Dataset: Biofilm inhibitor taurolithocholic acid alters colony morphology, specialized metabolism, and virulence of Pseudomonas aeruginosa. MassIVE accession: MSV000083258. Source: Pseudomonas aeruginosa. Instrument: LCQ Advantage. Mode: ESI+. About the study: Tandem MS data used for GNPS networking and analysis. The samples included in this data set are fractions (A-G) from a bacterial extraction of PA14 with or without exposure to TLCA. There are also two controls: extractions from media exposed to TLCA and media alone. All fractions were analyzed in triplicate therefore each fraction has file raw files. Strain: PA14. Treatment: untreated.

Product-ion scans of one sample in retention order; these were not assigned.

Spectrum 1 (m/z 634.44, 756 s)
285.55	100
625.64	85
227.78	81
543.95	73
340.99	44
397.82	37
229.28	35
587.68	35
434.94	33
634.36	30
394.45	28
530.26	25
220.68	25
273.23	24
202.88	23
293.06	22
599.05	21
235.07	21
368.84	21
204.35	20
589.44	18
244.31	18

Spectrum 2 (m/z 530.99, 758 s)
258.44	100
521.86	88
249.76	87
316.75	79
262.58	73
368.16	70
265.12	69
487.09	68
340.80	64
220.76	60
500.24	58
190.81	52
287.29	49
488.25	49
288.88	48
278.71	47
444.91	44
503.10	44
250.97	43
161.75	43
514.06	39
442.54	35

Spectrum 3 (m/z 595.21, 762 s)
595.34	100
412.45	58
523.69	37
383.20	26
293.94	25
549.11	19
339.94	19
338.98	19
553.37	16
209.98	14
212.14	13
555.04	13
330.19	12
541.61	12
510.32	11
570.78	8
249.93	7
457.82	7
202.69	7
424.88	6
250.54	3

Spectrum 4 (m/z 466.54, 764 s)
457.24	100
448.45	77
260.48	68
466.19	61
155.07	47
264.05	44
171.57	43
332.47	36
321.13	36
353.94	35
266.81	34
343.81	34
366.65	33
358.58	30
459.82	29
434.63	29
344.83	22
271.44	21
204.51	20
179.80	19
205.67	19
439.65	18

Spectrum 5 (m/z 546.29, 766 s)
353.58	100
500.63	98
256.37	82
389.61	78
536.60	77
346.33	76
280.70	72
508.47	59
537.66	59
322.92	57
258.34	56
198.47	52
254.33	50
476.19	47
539.35	45
221.34	43
511.19	43
337.50	39
176.91	37
275.24	35
309.13	34
540.93	34

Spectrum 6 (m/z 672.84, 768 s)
306.74	100
526.02	96
642.32	82
556.83	70
627.14	48
645.46	44
199.10	43
358.20	42
302.65	38
323.34	35
498.91	35
612.19	27
267.72	26
352.84	21
272.28	19
521.98	17
628.85	16
566.25	15
234.92	14
492.31	14
586.46	12
479.93	8

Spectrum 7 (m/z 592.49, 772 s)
506.58	100
563.29	69
196.10	38
564.36	26
278.74	21
473.23	20
422.22	20
517.64	20
209.26	15
342.82	13
574.29	9
335.11	9
550.98	5

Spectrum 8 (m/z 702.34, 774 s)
663.32	100
664.29	74
294.61	61
627.77	55
256.94	52
576.81	51
383.41	44
236.67	42
546.63	40
593.22	39
676.05	37
395.48	30
550.82	29
563.05	28
431.26	28
195.28	26
296.84	24
367.00	24
399.23	23
464.62	22
498.84	19
371.04	18

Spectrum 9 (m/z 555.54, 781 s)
545.21	100
302.94	81
303.79	72
488.31	69
167.67	51
288.68	48
555.23	42
504.81	37
541.47	13
480.72	9

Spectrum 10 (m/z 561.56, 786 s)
542.62	100
509.62	94
176.81	49
561.44	41
484.78	37
498.68	24
455.15	21
370.97	16
440.75	6

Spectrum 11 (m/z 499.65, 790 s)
218.68	100
274.13	98
457.22	85
278.72	80
293.24	77
259.57	74
269.45	70
425.10	55
257.00	51
469.47	50
242.08	48
312.07	45
450.51	44
263.87	41
294.27	36
219.62	35
145.65	33
381.80	27
352.34	25
326.80	24
350.83	23
358.79	22

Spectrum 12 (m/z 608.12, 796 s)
456.12	100
516.17	42
519.80	23
396.36	19
608.26	5
